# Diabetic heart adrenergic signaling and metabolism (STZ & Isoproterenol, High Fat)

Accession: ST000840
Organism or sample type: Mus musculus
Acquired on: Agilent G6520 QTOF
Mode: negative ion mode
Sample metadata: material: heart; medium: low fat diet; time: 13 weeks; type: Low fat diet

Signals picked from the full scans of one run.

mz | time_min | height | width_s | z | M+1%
435.240 | 27.55 | 8.4e2 | 10 | - | -
818.547 | 27.59 | 9.1e2 | 19 | - | -
655.074 | 27.59 | 8.9e2 | 21 | - | -
257.911 | 27.60 | 1.4e3 | 68 | - | -
557.437 | 27.62 | 9.5e2 | 20 | - | -
262.991 | 27.64 | 1.3e3 | 28 | - | -
653.070 | 27.64 | 1.2e3 | 17 | 1 | 56
909.511 | 27.65 | 1.0e3 | 64 | - | -
820.520 | 27.65 | 9.8e2 | 14 | - | -
210.922 | 27.72 | 9.1e2 | 10 | - | -
592.334 | 27.72 | 8.6e2 | 19 | 1 | 61
259.909 | 27.75 | 9.6e2 | 69 | - | -
461.236 | 27.77 | 3.0e3 | 36 | 2 | 57
889.530 | 27.77 | 2.3e3 | 71 | - | -
309.265 | 27.77 | 1.7e3 | 24 | - | -
925.480 | 27.77 | 1.6e3 | 27 | - | -
1159.953 | 27.77 | 9.5e2 | 123 | - | -
293.167 | 27.79 | 1.1e3 | 6 | - | -
433.274 | 27.79 | 1.1e3 | 26 | - | -
944.471 | 27.79 | 1.0e3 | 14 | - | -
968.517 | 27.80 | 9.8e2 | 61 | - | -
479.155 | 27.82 | 3.8e3 | 17 | 1 | 39
584.333 | 27.82 | 1.0e3 | 13 | - | -
210.918 | 27.82 | 9.8e2 | 19 | - | -
393.225 | 27.84 | 2.3e3 | 20 | 1 | 29
559.450 | 27.84 | 1.4e3 | 34 | - | -
327.214 | 27.84 | 8.4e2 | 19 | - | -
716.159 | 27.85 | 1.4e3 | 23 | 1 | 55
262.993 | 27.85 | 1.2e3 | 45 | - | -
247.032 | 27.85 | 9.0e2 | 21 | - | -
693.947 | 27.85 | 8.4e2 | 45 | - | -
945.470 | 27.87 | 1.4e3 | 79 | - | -
197.797 | 27.87 | 9.5e2 | 53 | - | -
820.538 | 27.89 | 1.2e3 | 14 | - | -
577.114 | 27.89 | 9.7e2 | 15 | - | -
380.957 | 27.89 | 8.1e2 | 36 | - | -
715.158 | 27.90 | 3.0e3 | 24 | - | -
419.236 | 27.90 | 9.6e2 | 26 | - | -
369.219 | 27.90 | 9.1e2 | 25 | - | -
897.550 | 27.90 | 8.2e2 | 17 | - | -
714.162 | 27.92 | 2.5e3 | 22 | - | -
289.045 | 27.92 | 9.7e2 | 26 | - | -
433.279 | 27.92 | 9.7e2 | 10 | - | -
247.029 | 27.92 | 9.1e2 | 20 | - | -
912.535 | 27.94 | 3.3e3 | 62 | 1 | 39
809.482 | 27.94 | 8.6e2 | 11 | - | -
480.288 | 27.97 | 1.2e3 | 48 | 1 | 41
775.123 | 27.99 | 1.9e3 | 33 | - | -
750.513 | 28.00 | 1.3e3 | 44 | - | -
289.041 | 28.00 | 9.3e2 | 5 | - | -
575.102 | 28.00 | 8.5e2 | 8 | - | -
1067.462 | 28.00 | 8.5e2 | 60 | - | -
681.132 | 28.02 | 9.1e2 | 50 | - | -
592.846 | 28.02 | 8.5e2 | 23 | - | -
967.514 | 28.04 | 1.4e3 | 89 | - | -
943.475 | 28.05 | 1.8e3 | 83 | 1 | 64
577.116 | 28.05 | 1.5e3 | 11 | - | -
818.544 | 28.05 | 1.2e3 | 24 | 1 | 54
949.485 | 28.05 | 9.8e2 | 34 | 1 | 69
367.227 | 28.07 | 2.3e3 | 66 | - | -
774.127 | 28.09 | 1.6e3 | 38 | - | -
579.114 | 28.09 | 1.2e3 | 16 | 1 | 35
575.095 | 28.09 | 9.0e2 | 35 | 1 | 56
809.487 | 28.09 | 8.2e2 | 42 | - | -
520.089 | 28.10 | 8.4e2 | 14 | - | -
623.325 | 28.12 | 1.8e3 | 28 | - | -
539.121 | 28.12 | 9.4e2 | 21 | 1 | 47
776.126 | 28.12 | 8.7e2 | 24 | 1 | 67
973.487 | 28.13 | 1.1e3 | 32 | - | -
329.269 | 28.13 | 9.3e2 | 31 | - | -
591.145 | 28.13 | 8.5e2 | 25 | - | -
907.499 | 28.15 | 2.5e3 | 93 | 1 | 62
280.224 | 28.15 | 1.0e3 | 34 | - | -
146.021 | 28.15 | 1.0e3 | 15 | - | -
773.125 | 28.20 | 2.6e3 | 34 | - | -
589.147 | 28.20 | 1.6e3 | 25 | 1 | 57
211.066 | 28.22 | 9.6e2 | 9 | - | -
391.271 | 28.23 | 2.3e3 | 74 | - | -
791.521 | 28.23 | 9.2e2 | 40 | - | -
621.286 | 28.23 | 8.7e2 | 19 | - | -
445.213 | 28.25 | 9.1e2 | 24 | - | -
844.528 | 28.25 | 9.1e2 | 10 | - | -
938.970 | 28.27 | 9.7e2 | 79 | - | -
369.225 | 28.27 | 9.6e2 | 49 | - | -
590.147 | 28.27 | 8.9e2 | 18 | - | -
820.529 | 28.28 | 1.5e3 | 26 | - | -
553.173 | 28.30 | 1.2e3 | 18 | - | -
699.465 | 28.32 | 8.3e2 | 32 | - | -
972.475 | 28.37 | 8.5e2 | 23 | - | -
466.107 | 28.38 | 8.8e2 | 61 | - | -
593.346 | 28.40 | 1.0e3 | 17 | - | -
1187.705 | 28.42 | 1.5e3 | 117 | - | -
194.899 | 28.42 | 1.1e3 | 5 | - | -
833.548 | 28.42 | 9.3e2 | 8 | - | -
521.086 | 28.43 | 1.0e3 | 42 | - | -
821.541 | 28.45 | 9.3e2 | 9 | - | -
463.125 | 28.45 | 8.9e2 | 24 | - | -
897.542 | 28.45 | 8.4e2 | 38 | - | -
971.472 | 28.47 | 1.4e3 | 24 | - | -
329.270 | 28.47 | 1.4e3 | 15 | - | -
838.511 | 28.47 | 1.0e3 | 35 | - | -
802.520 | 28.47 | 9.1e2 | 14 | - | -
329.274 | 28.48 | 1.9e3 | 12 | - | -
774.493 | 28.48 | 1.3e3 | 47 | - | -
262.993 | 28.53 | 8.8e2 | 24 | - | -
926.489 | 28.55 | 1.2e3 | 40 | 1 | 35
332.255 | 28.57 | 1.4e3 | 63 | - | -
592.338 | 28.58 | 1.7e3 | 40 | - | -
860.509 | 28.58 | 9.9e2 | 85 | - | -
889.525 | 28.60 | 1.5e3 | 15 | - | -
1185.693 | 28.62 | 2.5e3 | 125 | 1 | 74
462.241 | 28.63 | 1.2e3 | 36 | 2 | 53
925.486 | 28.65 | 2.1e3 | 39 | - | -
592.342 | 28.65 | 1.6e3 | 37 | - | -
838.517 | 28.65 | 8.7e2 | 9 | - | -
698.149 | 28.67 | 1.3e3 | 41 | - | -
872.477 | 28.67 | 1.0e3 | 11 | - | -
1188.709 | 28.67 | 8.3e2 | 98 | 1 | 43
430.959 | 28.67 | 8.2e2 | 6 | - | -
392.275 | 28.67 | 8.1e2 | 29 | - | -
331.252 | 28.68 | 4.4e3 | 70 | - | -
696.151 | 28.68 | 2.6e3 | 43 | - | -
924.479 | 28.72 | 1.6e3 | 31 | - | -
593.344 | 28.73 | 1.4e3 | 24 | - | -
282.238 | 28.73 | 9.1e2 | 68 | - | -
711.198 | 28.75 | 8.8e2 | 38 | - | -
461.732 | 28.75 | 8.3e2 | 26 | - | -
923.473 | 28.76 | 3.1e3 | 31 | - | -
637.184 | 28.76 | 1.3e3 | 57 | - | -
659.173 | 28.78 | 4.1e3 | 31 | 1 | 51
856.480 | 28.78 | 3.2e3 | 87 | 1 | 62
697.148 | 28.78 | 2.6e3 | 43 | - | -
519.086 | 28.78 | 1.2e3 | 8 | - | -
837.508 | 28.80 | 4.0e3 | 72 | 1 | 25
828.965 | 28.81 | 1.3e3 | 17 | - | -
248.961 | 28.81 | 1.2e3 | 49 | - | -
674.225 | 28.81 | 8.7e2 | 24 | - | -
461.234 | 28.83 | 1.9e3 | 28 | - | -
198.943 | 28.83 | 1.4e3 | 115 | - | -
247.035 | 28.83 | 8.2e2 | 15 | - | -
592.338 | 28.85 | 1.6e3 | 45 | 2 | 85
866.548 | 28.85 | 9.7e2 | 59 | - | -
789.965 | 28.85 | 8.1e2 | 19 | - | -
838.514 | 28.90 | 1.0e3 | 16 | - | -
853.243 | 28.90 | 9.0e2 | 40 | 1 | 65
709.201 | 28.91 | 1.5e3 | 33 | - | -
674.233 | 28.91 | 9.3e2 | 20 | - | -
828.966 | 28.93 | 1.2e3 | 7 | - | -
991.918 | 28.93 | 8.1e2 | 125 | - | -
593.340 | 28.95 | 9.3e2 | 7 | - | -
673.225 | 28.96 | 1.5e3 | 25 | - | -
710.202 | 28.96 | 1.1e3 | 38 | - | -
768.518 | 28.96 | 8.3e2 | 28 | - | -
673.448 | 28.98 | 8.3e2 | 8 | - | -
461.237 | 29.05 | 9.1e2 | 4 | - | -
275.090 | 29.08 | 8.1e2 | 12 | - | -
791.521 | 29.10 | 1.5e3 | 59 | - | -
389.291 | 29.10 | 1.3e3 | 79 | - | -
391.274 | 29.11 | 8.3e2 | 16 | - | -
275.095 | 29.15 | 8.9e2 | 29 | - | -
480.949 | 29.16 | 8.1e2 | 21 | - | -
872.494 | 29.23 | 9.6e2 | 13 | 1 | 68
241.204 | 29.23 | 8.1e2 | 7 | - | -
828.960 | 29.28 | 1.5e3 | 77 | - | -
233.030 | 29.30 | 9.2e2 | 13 | - | -
693.947 | 29.36 | 8.5e2 | 171 | - | -
289.044 | 29.38 | 9.7e2 | 52 | - | -
791.518 | 29.39 | 1.6e3 | 7 | - | -
285.082 | 29.41 | 9.2e2 | 7 | - | -
282.236 | 29.43 | 8.4e2 | 7 | - | -
519.090 | 29.44 | 1.1e3 | 56 | - | -
938.964 | 29.44 | 9.5e2 | 13 | - | -
430.955 | 29.49 | 9.7e2 | 72 | - | -
845.533 | 29.49 | 8.4e2 | 31 | - | -
866.546 | 29.51 | 1.1e3 | 59 | - | -
380.959 | 29.51 | 8.3e2 | 40 | - | -
391.269 | 29.53 | 9.4e2 | 40 | - | -
833.553 | 29.54 | 1.5e3 | 141 | - | -
593.341 | 29.54 | 9.1e2 | 33 | - | -
329.272 | 29.56 | 2.2e3 | 76 | - | -
778.525 | 29.59 | 1.0e3 | 13 | - | -
275.093 | 29.59 | 9.0e2 | 39 | - | -
802.522 | 29.63 | 8.2e2 | 6 | - | -
779.461 | 29.68 | 2.0e3 | 155 | - | -
247.033 | 29.68 | 8.5e2 | 14 | - | -
330.276 | 29.69 | 1.0e3 | 16 | - | -
644.479 | 29.71 | 1.0e3 | 56 | - | -
289.044 | 29.71 | 9.5e2 | 12 | - | -
336.882 | 29.71 | 8.5e2 | 30 | - | -
248.961 | 29.74 | 1.1e3 | 30 | - | -
795.280 | 29.76 | 2.7e3 | 40 | - | -
831.254 | 29.78 | 4.2e3 | 45 | 1 | 48
830.257 | 29.78 | 3.5e3 | 47 | - | -
848.505 | 29.79 | 1.0e3 | 16 | - | -
262.996 | 29.79 | 9.2e2 | 12 | - | -
780.473 | 29.81 | 1.0e3 | 67 | - | -
259.909 | 29.81 | 8.6e2 | 46 | - | -
778.510 | 29.81 | 8.6e2 | 9 | - | -
777.519 | 29.83 | 1.5e3 | 106 | - | -
794.282 | 29.84 | 4.3e3 | 36 | - | -
